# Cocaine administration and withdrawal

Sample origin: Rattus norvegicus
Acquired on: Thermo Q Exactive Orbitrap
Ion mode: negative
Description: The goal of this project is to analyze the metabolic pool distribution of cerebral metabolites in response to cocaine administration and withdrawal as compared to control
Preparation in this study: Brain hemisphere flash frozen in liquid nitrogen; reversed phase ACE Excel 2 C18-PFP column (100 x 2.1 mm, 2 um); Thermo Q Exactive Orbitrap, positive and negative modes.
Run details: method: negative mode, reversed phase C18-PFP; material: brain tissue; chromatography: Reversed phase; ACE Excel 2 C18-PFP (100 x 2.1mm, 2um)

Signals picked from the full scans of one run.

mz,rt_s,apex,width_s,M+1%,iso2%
696.9,320,2.2e4,2,-,-
956.4,320,1.9e4,5,-,-
875.7,320,1.5e4,2,-,-
685.2,320,1.3e4,3,-,-
914.6,320,1.2e4,4,-,-
937.3,320,1.1e4,4,-,-
313.0,321,3.7e4,2,-,-
457.4,321,2.5e4,4,-,-
698.9,321,2.4e4,3,-,-
840.0,321,2.2e4,4,-,-
895.4,321,2.1e4,4,-,-
674.5,321,2.1e4,4,-,-
662.8,321,2.0e4,2,-,-
637.4,321,1.9e4,3,-,-
655.0,321,1.9e4,2,-,-
689.6,321,1.7e4,7,-,-
503.3,321,1.7e4,3,-,-
334.4,321,1.6e4,5,-,-
211.3,321,1.2e4,4,-,-
87.0,321,1.1e4,7,-,-
433.3,321,2.7e4,1,-,-
712.7,321,2.6e4,3,-,-
482.9,321,2.1e4,2,-,-
891.5,321,2.1e4,2,-,-
677.0,321,1.5e4,3,-,-
780.4,321,8.8e3,2,-,-
884.1,321,3.5e4,6,-,-
701.2,321,2.8e4,3,-,-
900.1,321,1.5e4,4,-,-
939.2,322,2.5e4,1,-,-
355.2,322,2.1e4,1,-,-
415.1,322,1.8e4,5,-,-
792.7,322,1.3e4,2,-,-
751.4,322,1.1e4,2,-,-
825.4,322,9.3e3,2,-,-
343.5,322,8.6e3,3,-,-
349.2,322,2.7e4,2,-,-
797.6,322,2.5e4,4,-,-
399.1,322,2.5e4,2,-,-
937.8,322,2.4e4,6,-,-
227.3,322,2.3e4,4,-,-
917.3,322,2.1e4,2,-,-
391.1,322,1.9e4,3,-,-
925.8,322,1.8e4,3,-,-
748.8,322,1.7e4,3,-,-
465.3,322,1.6e4,3,-,-
990.2,322,1.1e4,3,-,-
441.2,322,1.0e4,3,-,-
326.0,322,3.3e4,2,-,-
387.2,322,3.1e4,3,-,-
439.5,322,2.6e4,3,-,-
171.2,322,2.2e4,2,-,-
653.1,322,1.9e4,3,-,-
807.5,322,1.5e4,4,-,-
713.4,322,1.5e4,2,-,-
664.1,322,1.5e4,3,-,-
916.7,322,1.1e4,3,-,-
683.0,323,2.8e4,2,-,-
386.9,323,2.8e4,4,-,-
648.6,323,2.7e4,2,53,-
401.0,323,2.4e4,3,-,-
897.3,323,2.4e4,2,-,-
880.5,323,2.3e4,4,-,-
646.6,323,2.0e4,2,-,-
307.4,323,1.9e4,2,-,-
804.1,323,1.6e4,5,-,-
752.6,323,1.6e4,3,-,-
750.2,323,1.4e4,6,-,-
93.0,323,1.3e4,3,-,-
627.6,323,1.0e4,3,-,-
814.5,323,1.0e4,3,-,-
942.8,323,9.8e3,2,-,-
411.6,323,9.4e3,4,-,-
802.6,323,8.7e3,4,-,-
688.7,323,3.9e4,11,-,-
535.7,323,3.7e4,3,-,-
856.2,323,3.2e4,4,-,-
857.8,323,2.4e4,3,-,-
157.2,323,1.9e4,3,-,-
321.3,323,1.8e4,2,-,-
113.0,323,1.4e4,2,-,-
624.7,323,1.4e4,2,-,-
518.4,323,1.3e4,3,-,-
604.8,323,1.0e4,4,-,-
892.8,323,9.5e3,2,-,-
416.0,323,9.2e3,3,-,-
774.4,323,7.8e3,3,-,-
857.4,324,3.1e4,4,-,-
593.3,324,2.4e4,3,-,-
472.2,324,2.3e4,2,-,-
789.6,324,1.7e4,4,-,-
371.0,324,1.4e4,3,-,-
421.5,324,1.4e4,3,-,-
685.6,324,1.3e4,1,-,-
905.1,324,3.0e4,5,-,-
312.2,324,2.9e4,2,-,-
883.7,324,2.6e4,3,-,-
129.1,324,1.5e4,3,-,-
922.6,324,1.4e4,2,-,-
123.1,324,6.0e3,4,-,-
229.3,324,3.6e4,2,-,-
347.5,324,2.9e4,3,-,-
313.2,324,2.2e4,4,-,-
676.0,324,2.0e4,2,-,-
376.0,324,1.5e4,4,-,-
643.2,324,1.1e4,3,-,-
428.5,324,1.0e4,2,-,-
319.4,325,3.1e4,3,-,-
828.4,325,2.6e4,4,-,-
544.2,325,2.5e4,3,-,-
480.6,325,1.5e4,2,-,-
719.5,325,1.4e4,1,-,-
460.4,325,1.3e4,2,-,-
285.5,325,3.8e4,3,-,-
938.5,325,3.1e4,3,-,-
315.3,325,2.6e4,2,-,-
311.3,325,2.3e4,3,-,-
709.7,325,1.8e4,2,-,-
484.5,325,1.4e4,3,-,-
184.9,325,9.9e3,3,-,-
700.6,325,7.3e3,3,-,-
637.0,326,3.9e4,3,-,-
812.1,326,2.3e4,2,-,-
602.2,326,2.2e4,3,-,-
405.4,326,1.9e4,5,-,-
568.4,326,1.1e4,3,-,-
744.6,326,9.3e3,2,-,-
839.7,326,3.5e4,2,-,-
732.3,326,1.7e4,4,-,-
323.1,326,1.7e4,2,-,-
918.6,326,1.6e4,6,-,-
143.2,326,9.6e3,2,-,-
931.2,326,3.5e4,2,-,-
877.6,326,3.5e4,4,-,-
392.4,326,3.4e4,8,-,-
972.6,326,3.3e4,5,-,-
647.6,326,2.8e4,3,-,-
309.4,326,1.8e4,2,-,-
757.1,326,1.5e4,2,-,-
839.0,326,1.5e4,4,-,-
906.3,326,9.9e3,2,-,-
461.5,326,8.3e3,3,-,-
871.2,327,3.7e4,3,-,-
417.4,327,2.1e4,3,-,-
867.0,327,1.6e4,2,-,-
574.8,327,3.7e4,2,-,-
439.3,327,2.7e4,4,-,-
698.6,327,1.6e4,3,-,-
664.1,328,3.7e4,2,-,-
875.7,328,3.5e4,8,-,-
171.1,328,3.4e4,2,-,-
314.0,328,2.8e4,3,-,-
742.6,328,1.5e4,4,-,-
340.4,328,1.3e4,4,-,-
594.5,328,3.3e4,3,-,-
642.4,328,3.2e4,2,-,-
748.6,328,3.0e4,1,-,-
479.6,328,2.6e4,2,-,-
746.8,328,2.3e4,3,-,-
743.6,328,2.3e4,2,-,-
999.6,328,2.3e4,3,-,-
397.3,328,2.1e4,3,-,-
425.3,328,1.9e4,3,-,-
893.3,328,1.9e4,4,-,-
605.6,328,1.7e4,3,-,-
321.3,328,1.5e4,3,-,-
731.5,328,1.5e4,2,-,-
651.1,328,1.5e4,5,-,-
201.1,328,1.4e4,3,-,-
513.4,328,6.7e3,3,-,-
770.8,328,3.7e4,3,-,-
667.4,328,3.7e4,3,-,-
549.7,328,3.6e4,3,-,-
803.9,328,3.4e4,4,-,-
603.1,328,3.1e4,2,-,-
553.1,328,3.0e4,3,-,-
394.0,328,3.0e4,2,-,-
683.6,328,2.8e4,4,-,-
355.1,328,2.5e4,2,-,-
635.0,328,2.5e4,2,65,-
298.3,328,1.6e4,2,-,-
115.0,328,9.8e3,2,-,-
879.6,329,3.6e4,4,-,-
849.7,329,3.3e4,5,-,-
457.4,329,1.9e4,3,-,-
843.3,329,1.9e4,4,-,-
779.0,329,1.1e4,2,-,-
848.5,329,1.0e4,4,-,-
347.3,329,3.7e4,6,-,-
427.3,329,3.4e4,2,-,-
272.5,329,1.1e4,3,-,-
161.0,329,6.2e3,4,-,-
254.6,330,3.6e4,3,-,-
805.4,330,3.2e4,12,-,-
939.1,330,1.3e4,2,-,-
399.2,330,1.3e4,3,-,-
712.5,330,1.2e4,2,-,-
460.2,330,1.1e4,4,-,-
257.3,330,1.1e4,4,-,-
324.3,330,8.6e3,3,-,-
900.5,330,8.0e3,4,-,-
611.5,330,7.3e3,3,-,-
385.4,330,6.2e3,5,-,-
485.5,330,5.7e3,1,-,-
842.0,330,3.2e4,4,-,-
840.2,330,2.6e4,2,-,-
339.3,330,2.1e4,3,-,-
917.4,330,2.0e4,7,-,-
299.3,330,1.6e4,2,-,-
662.3,330,1.5e4,2,-,-
802.9,330,1.3e4,3,-,-
591.2,330,1.2e4,3,-,-
424.5,330,1.1e4,2,-,-
681.6,330,9.9e3,6,-,-
780.2,330,8.6e3,2,-,-
419.4,330,7.7e3,4,-,-
622.3,330,7.1e3,2,-,-
185.1,330,6.8e3,4,-,-
878.7,330,3.5e4,4,-,-
383.4,330,2.5e4,4,-,-
890.2,330,1.6e4,3,-,-
891.5,330,1.6e4,2,-,-
164.0,330,1.3e4,2,-,-
237.1,330,1.0e4,3,-,-
857.3,330,9.6e3,3,-,-
679.6,330,8.7e3,7,-,-
923.5,330,7.6e3,3,-,-
706.5,330,7.5e3,3,-,-
590.3,330,6.9e3,2,-,-
815.6,330,6.1e3,3,-,-
653.5,330,6.1e3,3,-,-
505.5,331,3.7e4,3,53,-
824.2,331,1.8e4,4,24,-
384.5,331,1.4e4,2,-,-
657.7,331,1.2e4,3,-,-
423.5,331,1.2e4,4,-,-
221.2,331,1.1e4,2,-,-
709.5,331,1.0e4,2,-,-
862.4,331,8.3e3,2,-,-
964.2,331,6.6e3,7,-,-
361.4,331,6.3e3,3,-,-
477.4,331,2.9e4,2,-,-
608.8,331,2.0e4,2,-,-
797.4,331,1.8e4,6,-,-
863.4,331,1.2e4,4,80,-
577.1,331,1.2e4,6,-,-
397.3,331,1.2e4,4,-,-
921.0,331,7.7e3,4,-,-
973.6,331,7.1e3,3,-,-
695.5,331,6.9e3,4,-,-
966.5,331,6.1e3,3,-,-
711.6,331,6.0e3,4,-,-
372.3,332,3.2e4,2,39,-
674.7,332,2.4e4,7,-,-
407.4,332,1.1e4,3,-,-
881.8,332,1.0e4,3,-,-
732.6,332,9.6e3,3,-,-
940.5,332,9.0e3,4,-,-
396.3,332,8.8e3,2,-,-
715.5,332,8.3e3,3,-,-
919.3,332,7.6e3,2,-,-
619.7,332,6.7e3,3,-,-
929.2,332,6.2e3,4,-,-
758.3,332,6.1e3,6,-,-
382.2,332,2.9e4,2,-,-
660.8,332,2.8e4,6,-,-
603.4,332,2.4e4,2,-,-
791.5,332,1.6e4,3,-,-
680.9,332,1.3e4,4,-,-
926.8,332,1.3e4,6,-,-
655.6,332,1.1e4,2,-,-
651.4,332,3.7e4,2,-,-
325.3,332,2.4e4,5,-,-
533.5,332,1.7e4,2,-,-
659.0,332,1.3e4,3,-,-
356.6,332,1.2e4,6,-,-
609.4,332,1.1e4,2,-,-
606.9,332,7.0e3,2,-,-
377.2,332,6.9e3,5,-,-
555.5,333,2.5e4,4,42,29
648.6,333,1.9e4,2,39,-
654.7,333,1.4e4,2,-,-
532.7,333,1.0e4,3,-,-
954.9,333,9.7e3,5,-,-
779.1,333,9.2e3,2,-,-
629.7,333,7.5e3,4,-,-
742.6,333,6.8e3,12,-,-
433.4,333,1.9e4,4,29,-
886.2,333,1.6e4,5,-,-
371.2,333,1.3e4,5,-,-
713.4,333,1.2e4,2,-,-
844.2,333,1.2e4,5,-,-
595.5,333,9.5e3,3,-,-
915.8,333,7.6e3,3,-,-
312.3,333,7.0e3,6,-,-
543.3,333,6.9e3,4,-,-
941.3,333,6.7e3,3,-,-
693.5,333,6.6e3,4,-,-
273.2,333,6.4e3,5,-,-
701.6,334,2.2e4,4,-,-
932.5,334,1.9e4,2,55,-
241.3,334,1.5e4,2,-,-
343.4,334,1.5e4,4,-,-
974.2,334,8.3e3,2,-,-
165.1,334,7.5e3,9,-,-
457.4,334,7.1e3,2,-,-
642.4,334,6.6e3,2,-,-
474.5,334,6.3e3,3,-,-
496.6,334,5.7e3,3,-,-
856.2,334,3.5e4,2,-,-
656.5,334,3.1e4,2,-,-
674.4,334,2.9e4,7,56,-
280.5,334,2.8e4,4,-,-
614.4,334,1.6e4,2,-,-
225.2,334,1.5e4,5,-,-
893.5,334,1.3e4,4,-,-
930.9,334,1.3e4,4,-,-
338.1,334,1.2e4,3,-,-
337.3,334,8.8e3,3,-,-
87.0,334,8.5e3,4,-,-
907.7,334,8.0e3,2,-,-
419.6,334,6.3e3,4,-,-
494.7,334,5.7e3,6,-,-
398.4,334,3.4e4,2,-,-
664.0,334,2.9e4,3,37,-
415.3,334,2.8e4,2,-,-
613.4,334,2.4e4,2,-,-
395.3,334,2.3e4,2,-,-
774.6,334,1.9e4,12,-,-
931.6,334,1.8e4,4,-,-
599.8,334,1.7e4,3,-,-
402.3,334,1.7e4,3,-,-
778.5,334,1.7e4,4,-,-
633.3,334,1.5e4,2,-,-
764.5,334,1.3e4,2,-,-
173.0,334,1.2e4,4,-,-
864.1,334,1.2e4,3,-,-
927.9,334,1.2e4,2,-,-
829.9,334,1.0e4,2,-,-
287.2,334,1.0e4,2,-,-
582.6,334,9.5e3,3,-,-
152.1,334,9.4e3,2,-,-
461.4,334,9.3e3,8,-,-
580.7,334,8.2e3,4,-,-
938.5,334,7.8e3,4,-,-
575.5,334,6.2e3,6,-,-
689.6,335,3.3e4,6,46,-
796.0,335,3.1e4,2,-,-
672.5,335,3.0e4,3,-,-
824.5,335,2.6e4,2,-,-
360.4,335,2.3e4,2,-,-
779.5,335,2.3e4,4,53,-
714.5,335,2.2e4,3,-,-
609.2,335,1.9e4,3,-,-
314.4,335,1.6e4,4,-,-
935.6,335,1.5e4,3,-,-
213.2,335,1.5e4,4,-,-
828.2,335,1.4e4,6,69,-
541.5,335,1.4e4,3,-,-
838.1,335,1.4e4,3,-,-
937.8,335,1.3e4,2,-,-
967.1,335,1.2e4,3,-,-
370.4,335,1.2e4,4,-,-
588.4,335,1.2e4,3,-,-
553.3,335,1.1e4,4,-,-
482.5,335,9.8e3,2,-,-
733.4,335,6.0e3,5,-,-
765.6,335,3.0e4,2,-,-
878.4,335,2.9e4,2,-,-
842.7,335,2.6e4,4,-,-
889.2,335,2.4e4,3,-,-
926.5,335,2.3e4,2,-,-
676.6,335,2.0e4,2,-,-
157.2,335,1.9e4,4,-,-
551.6,335,1.8e4,3,-,-
629.5,335,1.7e4,2,-,-
700.7,335,1.6e4,10,-,-
958.6,335,1.5e4,2,-,-
369.3,335,1.4e4,3,-,-
881.0,335,1.4e4,4,-,-
802.4,335,1.4e4,4,-,-
129.0,335,1.3e4,6,-,-
605.1,335,1.3e4,1,-,-
621.5,335,1.1e4,2,-,-
547.5,335,9.0e3,4,-,-
172.1,335,8.9e3,4,-,-
344.2,335,7.9e3,3,-,-
418.6,335,7.3e3,6,-,-
163.2,335,6.8e3,2,-,-
724.5,335,6.4e3,5,-,-
624.9,335,6.0e3,4,-,-
688.5,336,3.5e4,10,-,-
736.5,336,2.6e4,5,-,-
729.0,336,2.4e4,2,-,-
334.4,336,2.4e4,2,-,-
628.4,336,2.3e4,2,-,-
392.3,336,2.1e4,6,-,-
848.7,336,1.7e4,2,-,-
738.6,336,1.6e4,5,-,-
939.2,336,1.5e4,2,-,-
